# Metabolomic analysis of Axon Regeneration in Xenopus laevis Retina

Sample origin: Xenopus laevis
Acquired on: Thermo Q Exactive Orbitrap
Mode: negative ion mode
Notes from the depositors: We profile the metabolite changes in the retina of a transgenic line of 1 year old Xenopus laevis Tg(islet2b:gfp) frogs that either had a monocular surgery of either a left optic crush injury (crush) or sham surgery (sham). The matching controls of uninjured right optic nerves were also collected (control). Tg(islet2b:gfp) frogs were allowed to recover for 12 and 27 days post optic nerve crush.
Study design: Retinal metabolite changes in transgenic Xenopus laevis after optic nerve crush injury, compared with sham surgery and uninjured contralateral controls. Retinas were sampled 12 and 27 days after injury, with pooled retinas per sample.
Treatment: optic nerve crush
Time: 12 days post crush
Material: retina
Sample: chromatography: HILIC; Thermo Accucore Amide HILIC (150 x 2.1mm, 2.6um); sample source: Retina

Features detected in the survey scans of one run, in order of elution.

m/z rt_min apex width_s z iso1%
168.989 0.06 8.9e4 26 - -
173.084 0.08 4.4e5 4 1 12
92.006 0.08 4.4e5 4 - -
391.189 0.08 3.8e5 4 1 23
180.878 0.08 3.0e5 4 1 3
257.819 0.08 2.7e5 4 - -
164.835 0.08 2.7e5 4 - -
345.184 0.08 2.3e5 4 1 23
193.815 0.08 2.3e5 4 - -
255.822 0.08 2.2e5 4 - -
381.160 0.08 1.7e5 4 1 23
231.071 0.08 1.6e5 4 - -
148.006 0.08 1.5e5 4 - -
386.075 0.08 1.4e5 4 - -
205.839 0.08 1.3e5 4 - -
260.141 0.08 1.2e5 4 1 21
207.836 0.08 1.2e5 4 - -
246.125 0.08 1.1e5 4 - -
232.109 0.08 1.0e5 4 1 21
105.959 0.08 8.8e4 4 - -
298.943 0.08 8.6e4 6 - -
218.817 0.08 8.2e4 4 - -
138.005 0.08 7.9e4 4 - -
328.128 0.08 7.8e4 4 - -
236.087 0.08 7.1e4 4 - -
259.816 0.08 6.8e4 4 - -
594.322 0.08 6.8e4 5 1 30
441.681 0.08 6.7e4 4 - -
250.112 0.08 6.7e4 4 - -
220.814 0.08 6.7e4 4 - -
180.876 0.08 6.1e4 4 1 14
439.684 0.08 6.1e4 4 - -
264.136 0.08 5.5e4 4 - -
219.091 0.08 5.4e4 4 - -
336.078 0.08 5.2e4 4 - -
228.994 0.08 5.1e4 4 - -
236.096 0.08 5.0e4 4 - -
222.080 0.08 4.8e4 5 - -
209.833 0.08 4.1e4 6 - -
443.678 0.08 4.0e4 4 - -
300.097 0.08 3.9e4 5 - -
314.113 0.08 3.9e4 6 - -
158.978 0.08 3.7e4 4 - -
156.996 0.08 3.6e4 4 - -
432.097 0.08 3.2e4 6 - -
321.103 0.08 3.1e4 7 - -
161.842 0.08 3.1e4 5 - -
418.081 0.08 3.1e4 4 - -
116.927 0.08 2.9e4 6 - -
437.687 0.08 2.7e4 4 - -
135.075 0.08 2.6e4 5 - -
121.003 0.08 2.6e4 4 - -
146.965 0.08 2.6e4 7 - -
276.110 0.08 2.5e4 6 - -
166.004 0.08 2.5e4 4 - -
222.811 0.08 2.4e4 6 - -
190.004 0.08 2.3e4 5 - -
104.953 0.08 2.3e4 3 - -
405.205 0.08 2.3e4 8 - -
92.927 0.08 2.2e4 5 - -
318.087 0.08 2.1e4 4 - -
167.900 0.08 2.1e4 5 - -
88.003 0.08 2.1e4 5 - -
226.801 0.08 2.1e4 5 - -
423.207 0.08 2.1e4 10 - -
209.061 0.08 2.1e4 6 - -
94.924 0.08 1.8e4 5 - -
249.099 0.08 1.8e4 8 - -
158.071 0.08 1.8e4 6 - -
115.003 0.08 1.8e4 7 - -
154.923 0.08 1.7e4 4 - -
89.023 0.08 1.7e4 4 - -
75.007 0.08 1.7e4 6 - -
144.922 0.08 1.6e4 13 - -
241.758 0.08 1.5e4 5 - -
339.200 0.08 1.3e4 5 - -
107.993 0.10 9.4e4 4 - -
112.987 0.10 3.5e4 4 - -
87.722 0.10 1.3e4 5 - -
345.982 0.10 1.3e4 7 - -
218.988 0.10 1.3e4 8 - -
81.977 0.10 1.2e4 6 - -
87.721 0.13 1.2e4 9 - -
196.811 0.19 2.5e4 4 - -
167.836 0.29 1.0e5 4 - -
128.959 0.29 9.0e4 4 - -
68.994 0.29 6.1e4 8 - -
102.956 0.29 5.2e4 7 - -
172.027 0.29 3.9e4 5 - -
92.927 0.29 3.3e4 7 - -
94.924 0.29 2.4e4 7 - -
89.023 0.29 2.0e4 7 - -
121.943 0.29 2.0e4 7 - -
156.872 0.29 1.5e4 3 - -
82.971 0.31 2.2e5 14 - -
121.003 0.31 2.7e4 5 - -
387.026 0.31 1.3e4 27 - -
139.001 0.33 4.8e5 4 - -
231.071 0.33 4.5e5 5 1 15
159.869 0.33 4.4e5 4 - -
